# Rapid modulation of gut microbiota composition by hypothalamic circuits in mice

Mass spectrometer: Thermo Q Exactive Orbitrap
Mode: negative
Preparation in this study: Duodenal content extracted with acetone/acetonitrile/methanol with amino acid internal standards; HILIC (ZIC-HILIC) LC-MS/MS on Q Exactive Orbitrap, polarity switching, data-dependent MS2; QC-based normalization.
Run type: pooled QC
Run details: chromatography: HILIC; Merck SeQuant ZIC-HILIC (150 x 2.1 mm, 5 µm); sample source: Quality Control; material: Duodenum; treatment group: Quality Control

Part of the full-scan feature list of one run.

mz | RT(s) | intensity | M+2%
118.0061 | 589 | 5.5e4 | -
124.0164 | 589 | 4.4e4 | -
243.0619 | 589 | 4.2e4 | -
131.0362 | 593 | 7.2e5 | -
87.0094 | 593 | 6.8e5 | -
149.0465 | 593 | 5.4e5 | -
269.0877 | 593 | 3.3e5 | -
332.1827 | 593 | 2.7e5 | -
255.9853 | 593 | 2.5e5 | -
293.0488 | 593 | 2.5e5 | -
263.0174 | 593 | 2.5e5 | -
85.0299 | 593 | 2.0e5 | -
125.0257 | 593 | 1.8e5 | -
92.9755 | 593 | 9.8e4 | -
394.1622 | 593 | 8.9e4 | -
132.0314 | 593 | 7.2e4 | -
313.0777 | 593 | 7.1e4 | -
295.2279 | 593 | 7.0e4 | -
116.9085 | 593 | 6.5e4 | -
115.0413 | 593 | 6.3e4 | -
100.0048 | 593 | 6.2e4 | -
162.9835 | 593 | 6.1e4 | -
529.2616 | 596 | 6.7e5 | -
329.1831 | 596 | 3.6e5 | -
401.2043 | 596 | 1.9e5 | -
391.1656 | 596 | 1.3e5 | -
417.2358 | 596 | 1.2e5 | -
133.0566 | 596 | 5.0e4 | -
386.2042 | 599 | 5.0e5 | -
365.1596 | 599 | 2.8e5 | -
531.2772 | 599 | 2.2e5 | -
206.1040 | 599 | 1.6e5 | -
412.2201 | 599 | 1.4e5 | -
358.1177 | 599 | 7.9e4 | -
360.1971 | 599 | 4.6e4 | -
245.1143 | 602 | 7.7e5 | -
154.0466 | 602 | 5.4e5 | -
182.0467 | 602 | 2.6e5 | -
116.0084 | 602 | 7.3e4 | -
155.8753 | 602 | 6.6e4 | -
190.9293 | 605 | 5.2e5 | -
249.0914 | 605 | 2.6e5 | -
133.0104 | 605 | 2.5e5 | -
409.1862 | 605 | 2.1e5 | -
146.9398 | 605 | 1.8e5 | -
389.2042 | 605 | 1.6e5 | -
360.1778 | 605 | 1.0e5 | -
193.8163 | 605 | 8.1e4 | -
460.2409 | 605 | 7.5e4 | -
471.2572 | 605 | 7.4e4 | -
114.9911 | 605 | 4.4e4 | -
315.1676 | 609 | 8.0e5 | -
351.1440 | 609 | 5.3e5 | -
90.9814 | 609 | 3.7e5 | -
378.1631 | 609 | 3.3e5 | -
133.0210 | 609 | 1.9e5 | -
400.2205 | 609 | 1.6e5 | -
300.1563 | 609 | 9.9e4 | -
185.9483 | 609 | 7.6e4 | -
133.0239 | 609 | 7.2e4 | -
327.0939 | 609 | 7.1e4 | -
431.2151 | 609 | 6.7e4 | -
179.0360 | 609 | 5.0e4 | -
235.9265 | 609 | 4.7e4 | -
143.9532 | 609 | 4.4e4 | -
255.0098 | 609 | 3.5e4 | -
487.2516 | 612 | 7.0e5 | -
360.0716 | 612 | 6.1e5 | -
114.0573 | 612 | 2.6e5 | -
345.1782 | 612 | 2.5e5 | -
273.0200 | 612 | 2.1e5 | -
403.2201 | 612 | 1.9e5 | -
390.8702 | 612 | 1.6e5 | -
188.9428 | 612 | 1.4e5 | -
102.9578 | 612 | 1.2e5 | -
120.0712 | 612 | 1.2e5 | -
472.2409 | 612 | 1.1e5 | -
175.9428 | 612 | 8.4e4 | -
422.1893 | 612 | 7.7e4 | -
435.1888 | 612 | 7.3e4 | -
173.0829 | 612 | 7.3e4 | -
408.8813 | 612 | 7.1e4 | -
61.9865 | 612 | 6.8e4 | -
132.9556 | 612 | 6.7e4 | -
486.2572 | 612 | 6.2e4 | -
141.9867 | 612 | 5.4e4 | -
119.9482 | 612 | 4.9e4 | -
281.2484 | 612 | 4.8e4 | -
170.8718 | 612 | 4.3e4 | -
82.9466 | 612 | 3.7e4 | -
451.2703 | 612 | 3.4e4 | -
195.0518 | 615 | 5.5e5 | -
244.1304 | 615 | 4.1e5 | -
249.9423 | 615 | 3.2e5 | -
221.9033 | 615 | 3.2e5 | -
405.1453 | 615 | 2.8e5 | -
186.9347 | 615 | 2.1e5 | -
184.9935 | 615 | 1.7e5 | -
159.8797 | 615 | 1.4e5 | -
231.9200 | 615 | 9.6e4 | -
161.8769 | 615 | 7.5e4 | -
129.9376 | 615 | 7.0e4 | -
416.2153 | 615 | 6.3e4 | -
214.8805 | 615 | 5.8e4 | -
139.0049 | 615 | 5.6e4 | -
137.0256 | 615 | 5.5e4 | -
122.9770 | 615 | 4.8e4 | -
273.9419 | 615 | 4.7e4 | -
307.1260 | 615 | 4.4e4 | -
153.0316 | 615 | 4.3e4 | -
121.0056 | 615 | 4.0e4 | -
248.9219 | 618 | 4.6e5 | -
174.0570 | 618 | 3.3e5 | -
267.9526 | 618 | 3.1e5 | -
332.1254 | 618 | 2.5e5 | -
302.0729 | 618 | 2.0e5 | -
157.9323 | 618 | 1.2e5 | -
253.0137 | 618 | 7.8e4 | -
142.9451 | 618 | 7.7e4 | -
219.8460 | 618 | 7.0e4 | -
127.0051 | 618 | 4.7e4 | -
165.0315 | 618 | 4.5e4 | -
442.2307 | 618 | 4.0e4 | -
229.9375 | 621 | 6.2e5 | -
233.9303 | 621 | 3.7e5 | -
236.9715 | 621 | 3.4e5 | -
112.0417 | 621 | 3.1e5 | -
208.9352 | 621 | 2.6e5 | -
375.1889 | 621 | 2.2e5 | -
99.0096 | 621 | 1.5e5 | -
236.0053 | 621 | 1.4e5 | -
513.2675 | 621 | 1.3e5 | -
425.1810 | 621 | 1.1e5 | -
96.9612 | 621 | 1.1e5 | -
411.1652 | 621 | 9.7e4 | -
371.1939 | 621 | 7.8e4 | -
159.0674 | 621 | 7.7e4 | -
157.9773 | 621 | 6.7e4 | -
115.0414 | 621 | 5.2e4 | -
166.0156 | 621 | 3.6e4 | -
500.2357 | 621 | 3.4e4 | -
444.2097 | 624 | 3.8e5 | -
318.1672 | 624 | 3.5e5 | -
354.1440 | 624 | 1.6e5 | -
124.9563 | 624 | 1.6e5 | -
144.0314 | 624 | 1.2e5 | -
210.9323 | 624 | 1.1e5 | -
346.1623 | 624 | 9.6e4 | -
320.1287 | 624 | 8.1e4 | -
136.0353 | 624 | 5.9e4 | -
201.0888 | 624 | 5.2e4 | -
138.0321 | 624 | 4.5e4 | -
188.0937 | 624 | 4.4e4 | -
187.9360 | 624 | 4.1e4 | -
209.0673 | 628 | 8.1e5 | -
120.0138 | 628 | 3.5e5 | -
146.0470 | 628 | 3.1e5 | -
129.0400 | 628 | 3.0e5 | -
197.0675 | 628 | 2.1e5 | -
154.0157 | 628 | 2.1e5 | -
203.9373 | 628 | 1.8e5 | -
151.0623 | 628 | 1.8e5 | -
158.0833 | 628 | 1.7e5 | -
137.1057 | 628 | 1.7e5 | -
172.0990 | 628 | 1.4e5 | -
187.0985 | 628 | 1.3e5 | -
125.0005 | 628 | 1.2e5 | -
182.9973 | 628 | 1.2e5 | -
177.0414 | 628 | 1.1e5 | -
614.3169 | 628 | 1.0e5 | -
196.0753 | 628 | 9.9e4 | -
192.0675 | 628 | 8.6e4 | -
236.0780 | 628 | 8.0e4 | -
150.0407 | 628 | 7.1e4 | -
188.0572 | 628 | 6.5e4 | -
185.0575 | 628 | 5.9e4 | -
156.0677 | 628 | 5.7e4 | -
131.0475 | 628 | 4.6e4 | -
117.0571 | 628 | 4.5e4 | -
91.0975 | 628 | 4.4e4 | -
190.0189 | 631 | 6.5e5 | -
205.0659 | 631 | 3.3e5 | -
146.0834 | 631 | 3.2e5 | -
351.1526 | 631 | 1.5e5 | -
100.9470 | 631 | 1.4e5 | -
229.0036 | 631 | 9.7e4 | -
125.0369 | 631 | 9.2e4 | -
116.9299 | 631 | 9.0e4 | -
133.0224 | 631 | 7.4e4 | -
428.2153 | 631 | 7.2e4 | -
172.0264 | 631 | 7.1e4 | -
373.1732 | 631 | 6.2e4 | -
223.0941 | 631 | 6.1e4 | -
187.0733 | 631 | 4.9e4 | -
123.0628 | 631 | 4.5e4 | -
237.0618 | 631 | 3.6e4 | -
129.0334 | 631 | 3.6e4 | -
162.0572 | 631 | 3.4e4 | -
274.1406 | 634 | 5.4e5 | -
98.9499 | 634 | 4.4e5 | -
